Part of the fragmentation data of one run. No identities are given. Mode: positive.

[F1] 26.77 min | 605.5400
# DOMINANT (above 50% of base peak)
265.2187	342.2980
# INTERMEDIATE (15-50%)
266.2184	267.2188	341.3018	343.2834	321.2551	247.1960	531.5190	320.2461	248.1585	587.4355	549.4097	530.5265
# MINOR (below 15%)
264.1866	322.2544	263.1844	319.2543	249.1931	135.0522	149.1415	163.1186	151.0747	314.2637	268.1913	323.2503	313.2372	245.1798	246.1641	137.0710	340.2829	548.5305	165.1689	177.1024	153.0708	588.4342

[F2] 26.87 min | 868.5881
# DOMINANT (above 50% of base peak)
850.6087
# INTERMEDIATE (15-50%)
683.6577
# MINOR (below 15%)
184.0059	809.5796	832.6100	628.6036	851.6686	508.4804	564.2284	701.4878	627.5427	770.5801	781.5814	584.2331	725.4778	497.1313	586.5961	600.3085	808.5569	768.5481	822.6609	454.4722	361.1889	833.4217	754.6631	734.6501	727.4952	285.0220	812.4827	753.6228	582.3712

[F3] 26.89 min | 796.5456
# DOMINANT (above 50% of base peak)
778.5611	611.5689	583.5615
# INTERMEDIATE (15-50%)
184.0259	655.5316	459.2639	779.5334
# MINOR (below 15%)
544.4399	681.5898	227.1552	653.6566	364.2213	509.6002	338.3266	760.6264	405.3075	433.2704	523.5331	556.4324	670.5518	628.5937	389.4005	537.3891	392.2624	458.3587	551.5352	460.2803	407.3332	361.3853	457.2921	415.3807	737.5587	639.4662	656.5052	612.2313	761.4543

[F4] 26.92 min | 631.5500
# DOMINANT (above 50% of base peak)
346.2675	345.2650
# INTERMEDIATE (15-50%)
347.2625	290.2076	289.2041	556.5383	267.2234	342.2799	268.2326	341.2811	163.0870	272.2032
# MINOR (below 15%)
271.2039	175.0734	328.2370	189.1257	145.0518	574.5342	343.2872	327.2488	161.0809	187.1033	557.5364	215.1268	203.1107	575.5605	201.1143	164.0956	159.0510	173.0847	538.5325	613.5008	291.1815	216.1719	249.1975	190.1129

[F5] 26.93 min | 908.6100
# DOMINANT (above 50% of base peak)
648.6314	890.5925	879.5649	650.5353
# INTERMEDIATE (15-50%)
712.6146	891.6393	282.9458	647.7880
# MINOR (below 15%)
280.9654	649.6705	683.6232	872.5311	628.7936	873.5190	862.6224	624.3367	848.6274	723.5869	852.5324	652.5210	817.5147	284.0336	594.5845	865.7216	820.6406	626.5422	761.5500	875.4669	880.3658	679.4670	849.5947	730.5504	794.4913	669.3965	822.3059	640.3467

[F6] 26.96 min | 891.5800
# DOMINANT (above 50% of base peak)
631.6111	873.6026
# INTERMEDIATE (15-50%)
630.6880	629.5844
# MINOR (below 15%)
874.6462	831.6842	862.7465	567.3760	835.5438	847.1609	607.4706	706.6138	539.3553	855.6920	507.3071	606.2436	346.2587	632.4924	609.6727	863.6799	725.6505	882.6700	592.4252	552.5062	342.3407	818.3594	585.4084	653.5856	651.5513	695.5867	649.6225	628.5990	505.3190	345.2489	760.6998	584.3147

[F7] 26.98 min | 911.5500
# DOMINANT (above 50% of base peak)
651.5453
# INTERMEDIATE (15-50%)
282.9544	629.5606
# MINOR (below 15%)
669.5582	650.5890	652.4899

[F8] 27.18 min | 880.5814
# DOMINANT (above 50% of base peak)
862.6137	570.3669
# INTERMEDIATE (15-50%)
184.0209	863.6954	621.5071	844.5876
# MINOR (below 15%)
552.4046	793.6234	625.6159	845.6732	572.3563	782.5906	629.6471	627.6309	612.4595	821.5196	739.6288	282.9752	751.3937	834.6451	837.6263	630.6099	740.6697	802.7880	820.5728	868.4422	695.5211	824.5414	749.2787	544.2742	624.5267	652.5660	654.6512	608.5899	741.5388	681.5727

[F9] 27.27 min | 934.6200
# DOMINANT (above 50% of base peak)
674.6046	916.6880	749.5097	934.6187
# INTERMEDIATE (15-50%)
286.9703	731.4933	805.4933
# MINOR (below 15%)
283.0944	673.6628	878.7065	637.3791	917.6469	693.5500	652.6791	905.6525	899.7888	787.5953	898.6398	629.6428	861.5671	649.6437	650.4299	890.8297	750.4586	813.6561	639.6631	675.7943	875.4689	654.5826	843.7079	692.7884	738.7346	834.5752	767.4388	676.6090	833.3236

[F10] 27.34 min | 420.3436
# DOMINANT (above 50% of base peak)
270.2542
# INTERMEDIATE (15-50%)
177.0595	364.1650
# MINOR (below 15%)
402.3253	363.1891	328.3020	149.0173

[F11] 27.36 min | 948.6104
# DOMINANT (above 50% of base peak)
930.6813	931.7823	819.4137
# INTERMEDIATE (15-50%)
629.6305	801.5602	892.5886	913.6552
# MINOR (below 15%)
763.6228	688.6216	875.6394	807.7200	706.9568	904.7642	857.6595	887.7314	594.4011	781.8306	874.6917	690.6044	810.0322	283.1852	545.4077	850.1854	933.2104	579.4057	912.6595	889.6056	303.0022	611.2538	907.7363	653.7404	686.5000	755.4892	577.9445	604.5071	268.2619

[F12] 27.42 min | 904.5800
# DOMINANT (above 50% of base peak)
886.6528	887.7095	868.6729
# INTERMEDIATE (15-50%)
869.5927	872.9012
# MINOR (below 15%)
401.4857	842.8899	884.9319	746.6121	870.6808	781.8859	804.7704	540.3546	895.2848	860.6915	183.9734	608.6193	686.3391	473.7378	748.8214	876.6171	722.4686	858.8801	535.5391	510.4612	874.6064	270.3405	453.5433	718.2797	302.3571	390.1915	518.6063	863.5963	763.6063	577.5739	786.7177

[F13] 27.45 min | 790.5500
# DOMINANT (above 50% of base peak)
605.5687
# MINOR (below 15%)
772.5886	604.6165	603.5756	184.0305	756.5770	606.5497

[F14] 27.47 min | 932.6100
# DOMINANT (above 50% of base peak)
914.6802
# INTERMEDIATE (15-50%)
897.7068	915.7288	896.5966	841.6924
# MINOR (below 15%)
803.4863	564.5513	672.7305	287.0371	903.7256	627.5884	859.7346	747.5075	859.0774	691.6472	886.8980	876.5920	860.6904	785.5564	647.3577	923.5738	690.7238	802.5397	648.2990	259.1839	572.5635	872.7657	640.5948	904.6663	624.5104	831.7093	694.1883	525.3978	652.9650	663.4919	791.6737

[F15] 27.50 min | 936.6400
# DOMINANT (above 50% of base peak)
751.4178	750.4745
# INTERMEDIATE (15-50%)
807.4716	733.4545	695.3865	901.6310	694.4108
# MINOR (below 15%)
789.5042	806.4944	676.5391	732.4336	749.5624	845.6633	863.5919	788.5832	693.4037	528.3084	529.3575	639.3087	677.4263	641.4052	862.6292	844.9907	918.7540	584.3696	640.4095	283.0418	752.4128

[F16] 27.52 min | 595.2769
# DOMINANT (above 50% of base peak)
578.2115
# INTERMEDIATE (15-50%)
239.2106	322.0198
# MINOR (below 15%)
184.0392	578.9380

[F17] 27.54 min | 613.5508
# DOMINANT (above 50% of base peak)
557.3107	269.1777	327.2638
# INTERMEDIATE (15-50%)
203.1378	287.1818	309.2762	595.3854
# MINOR (below 15%)
271.2227	381.3083	501.2272	253.1938	171.0530	343.2267	596.1871	201.1654	157.0302	185.0784	555.3428	291.2590	199.1269	187.1662	169.1214	155.0450	241.1413	213.1253	183.1569	345.2766	131.0123	449.4259	189.1311	159.0621	215.0868	145.0532	423.3889	227.1740	173.0951

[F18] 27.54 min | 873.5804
# DOMINANT (above 50% of base peak)
184.0718	283.0163
# MINOR (below 15%)
591.5290	185.0756	287.2335	269.2239	261.0333	286.9962	375.9066	619.0475	274.7518	333.0552	513.4697	242.1275	335.2000	124.0953	214.8961	180.0345

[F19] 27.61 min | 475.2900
# DOMINANT (above 50% of base peak)
363.1957	363.1706	362.1932
# INTERMEDIATE (15-50%)
307.1073	419.2666	419.2221
# MINOR (below 15%)
361.1879	306.1309	418.2552	251.0446	305.1285

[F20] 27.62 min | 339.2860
# DOMINANT (above 50% of base peak)
339.2891
# INTERMEDIATE (15-50%)
95.0849	121.1003
# MINOR (below 15%)
135.1158	97.1005	109.1004	149.1313	265.2507	111.1161	123.1161	247.2398	107.0847	93.0692	163.1468	139.1105	283.1660	161.0948	111.0797	125.0950	282.1592	323.1971	97.0642	153.1261	177.1628	324.2029	137.1315	191.1780	151.1469	165.1627	167.1416	100.0387	179.1779	99.0798	205.1935	125.1315	321.2532

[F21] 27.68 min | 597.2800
# DOMINANT (above 50% of base peak)
580.2733
# INTERMEDIATE (15-50%)
239.1892	579.5215
# MINOR (below 15%)
324.0032	240.2613	541.4412	241.2327	322.0199	323.0287	313.3242	551.5457

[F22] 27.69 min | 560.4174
# DOMINANT (above 50% of base peak)
542.3817	504.3421
# INTERMEDIATE (15-50%)
543.3508	560.4223
# MINOR (below 15%)
417.2062	500.4799	514.4120	524.4468	525.4004	473.3399	522.3808	518.3717	251.1750	530.4656	501.4308	503.5595	291.2299	532.4420	551.1656	239.2032	458.1408	279.2067	316.3252	419.3709	476.3128	361.2275	235.0717	490.2580	528.4407	448.2346	238.1982	486.3703	335.2852	485.3950	487.2464	280.2315

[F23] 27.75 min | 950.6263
# DOMINANT (above 50% of base peak)
765.4388	709.3307
# INTERMEDIATE (15-50%)
653.2435	747.4324
# MINOR (below 15%)
764.7560	821.5062	803.5113	691.3968	859.5823	597.2455	543.2933	877.2993	599.4610

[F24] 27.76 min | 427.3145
# DOMINANT (above 50% of base peak)
327.1942
# INTERMEDIATE (15-50%)
409.3103
# MINOR (below 15%)
397.3140	371.2134	345.2797	328.1931	410.3234

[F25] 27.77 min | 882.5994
# DOMINANT (above 50% of base peak)
864.5372	627.6039	622.5104
# INTERMEDIATE (15-50%)
865.5545	282.9711
# MINOR (below 15%)
795.5178	184.0654	623.6536	836.6808	621.5085	846.5904	822.5258	572.4827	683.6424	781.5000	784.6192	697.4541	847.6831	854.6620	600.6036	578.3621	873.5503	669.4474	554.5156	823.5642	714.5707	741.6278	828.7569	525.3262	497.2379	804.9714	789.3825	610.6180	628.4449	812.1974	601.5941

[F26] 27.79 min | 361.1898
# DOMINANT (above 50% of base peak)
305.0981
# MINOR (below 15%)
269.2067	249.0327	203.1117

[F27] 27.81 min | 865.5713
# DOMINANT (above 50% of base peak)
184.0718
# MINOR (below 15%)
289.0839	185.0748	524.3644	611.8316	368.0039	326.3911	368.2577	214.1159	140.1808	130.0720	747.6962	325.3131

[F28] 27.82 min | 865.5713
# DOMINANT (above 50% of base peak)
680.5837	847.5758
# INTERMEDIATE (15-50%)
654.5928
# MINOR (below 15%)
605.5295	679.6395	848.5410	184.0586	652.6161	829.6155	653.5944	512.4566	511.4849	831.5701	821.6341	833.2580	583.3487	581.4902	606.5392	481.2734	505.2889	836.6627	681.4098	473.3859	610.5384	580.4523	778.4534	342.3528	764.5261

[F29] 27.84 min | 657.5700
# DOMINANT (above 50% of base peak)
657.5717	372.2687
# INTERMEDIATE (15-50%)
342.2801	371.2598	341.2656	203.0965	373.2686	204.1085	582.5512
# MINOR (below 15%)
267.2042	201.0908	215.1029	298.2117	268.2023	297.2051	145.0125	354.2626	316.2379	343.2460	315.2249	159.0509	639.5289	171.0729	202.1001	187.0888	173.0656	185.0716	216.0900	600.5865	175.0637	161.0509	564.6021	199.0845	229.1130	638.6259	147.0480

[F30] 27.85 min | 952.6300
# DOMINANT (above 50% of base peak)
767.4296	711.3242	766.4914	710.3669
# INTERMEDIATE (15-50%)
655.3344	654.3085	709.4600
# MINOR (below 15%)
749.4221	765.4718	823.5064	692.4975	934.6010	748.4055	805.5811	822.6281	653.3267	861.6442	693.3171	599.2701	598.2964	879.5959	544.3640	804.4655	712.2769	935.4304	528.3970	691.5615	600.3818	821.7402	597.1072

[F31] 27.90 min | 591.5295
# DOMINANT (above 50% of base peak)
591.5359
# INTERMEDIATE (15-50%)
535.2890	265.2010
# MINOR (below 15%)
574.4078	253.2169	251.1913	573.4235	517.5518	479.2382	267.2318	321.3174	247.2070	341.2987	279.2149	327.2269	151.0988	309.0890	307.2654	135.0714	561.3186	137.0630	165.1209	555.4734	149.0677	249.1647	233.1509	536.3177	163.0927	266.3177	235.2625	545.4180	153.1269	123.1493	335.3704	239.1774	559.5142

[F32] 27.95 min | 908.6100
# DOMINANT (above 50% of base peak)
648.5952	890.6747
# INTERMEDIATE (15-50%)
650.5502	283.0020	879.6164
# MINOR (below 15%)
626.5087	849.5732	891.6067	647.5234	649.6393	873.5566	653.5237	872.7282	878.4468	607.6510	747.6892	644.5000	705.4332	549.3979	836.7567	796.4673	723.6614	712.6791	898.1862	286.9818	557.3901	895.4678	852.6292	683.6081	792.5869	540.4387	668.6542	659.4354	666.6279	539.1647	594.4351

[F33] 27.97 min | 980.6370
# DOMINANT (above 50% of base peak)
897.6120	841.5628	859.5949
# INTERMEDIATE (15-50%)
785.6030	803.4643	259.1844	915.6529	962.6367	747.4227
# MINOR (below 15%)
637.4720	963.6184	720.4961	639.4785	691.3923	931.5940	945.7802	729.5037	597.3702	583.4349	924.6293	916.6315	581.3285	875.5965	719.6185	944.8710	913.5223	596.4748	541.4439	712.7098	906.7767	920.6224	635.3846	857.3494

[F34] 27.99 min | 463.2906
# DOMINANT (above 50% of base peak)
463.2843	363.1845
# INTERMEDIATE (15-50%)
427.3072
# MINOR (below 15%)
445.2799	433.2774	407.2193	184.0074	196.9863

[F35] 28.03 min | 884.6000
# DOMINANT (above 50% of base peak)
866.6125
# INTERMEDIATE (15-50%)
624.5341	508.4556
# MINOR (below 15%)
848.6096	867.5620	183.9704	282.9942	605.6492	699.6886	849.5015	769.5336	628.6232	625.5598	865.9758	510.2709	623.5851	627.6063	671.5231	855.7045	825.0146	824.0234	629.6907	688.4576	786.6675	606.6874	840.5743	626.5792	580.0744	784.5619	656.6187	729.7977	603.7108	524.4398	850.7852	602.6306	545.0679

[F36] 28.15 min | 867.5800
# DOMINANT (above 50% of base peak)
849.5998
# INTERMEDIATE (15-50%)
656.6036	682.6447	769.5452
# MINOR (below 15%)
831.6378	729.6356	184.0367	850.5665	809.7287	607.5549	627.6658	832.6143	835.6039	606.7357	655.6441	808.5453	654.6670	858.4936	605.6316	601.4968	385.3318	585.4902	807.4581	681.4819	833.5613	768.5975	726.4341	608.6411	823.8141	599.3734	728.8434	798.2485	817.8756	838.6316

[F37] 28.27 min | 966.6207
# DOMINANT (above 50% of base peak)
781.3853	725.3368	669.3167
# INTERMEDIATE (15-50%)
948.6546	613.1890
# MINOR (below 15%)
763.4771	724.6699	707.3757	837.6276	605.5776	949.5955	819.5640	910.4420	543.3339	651.4127	559.3796	782.2618	897.7341	595.3406

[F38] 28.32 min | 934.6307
# DOMINANT (above 50% of base peak)
749.4603
# INTERMEDIATE (15-50%)
731.3957	805.4765	693.3622
# MINOR (below 15%)
787.5014	899.6865	843.5883	916.7398	674.6429	527.3973	583.5182	692.7238	861.7047	637.2408	917.5692	675.4074

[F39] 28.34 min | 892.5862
# DOMINANT (above 50% of base peak)
184.0719	267.1206
# INTERMEDIATE (15-50%)
323.1824	259.1676	577.2370
# MINOR (below 15%)
483.1964	689.3636	427.1329	279.0823	219.1020	703.8705	388.4316	786.4887	207.9715	373.0809	193.1274	193.9176	387.4555	223.8385

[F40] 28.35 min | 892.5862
# DOMINANT (above 50% of base peak)
763.3726	707.3200	819.4556
# INTERMEDIATE (15-50%)
745.4503	557.2620	501.1885	689.3987	651.2375	801.5225
# MINOR (below 15%)
857.5538	874.6318	539.2852	875.6669	483.2324	323.1484	633.4531	595.3519	632.7958

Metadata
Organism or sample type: Homo sapiens
Acquired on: LTQ Orbitrap Velos
Preparation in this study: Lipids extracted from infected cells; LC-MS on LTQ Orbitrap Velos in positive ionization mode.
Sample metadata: time: 60 h post-infection; strain: 2B4; treatment: icSARS-CoV infection; dose: MOI 5; method: lipidomics, positive ionization, LTQ Orbitrap Velos; material: cells
Dataset: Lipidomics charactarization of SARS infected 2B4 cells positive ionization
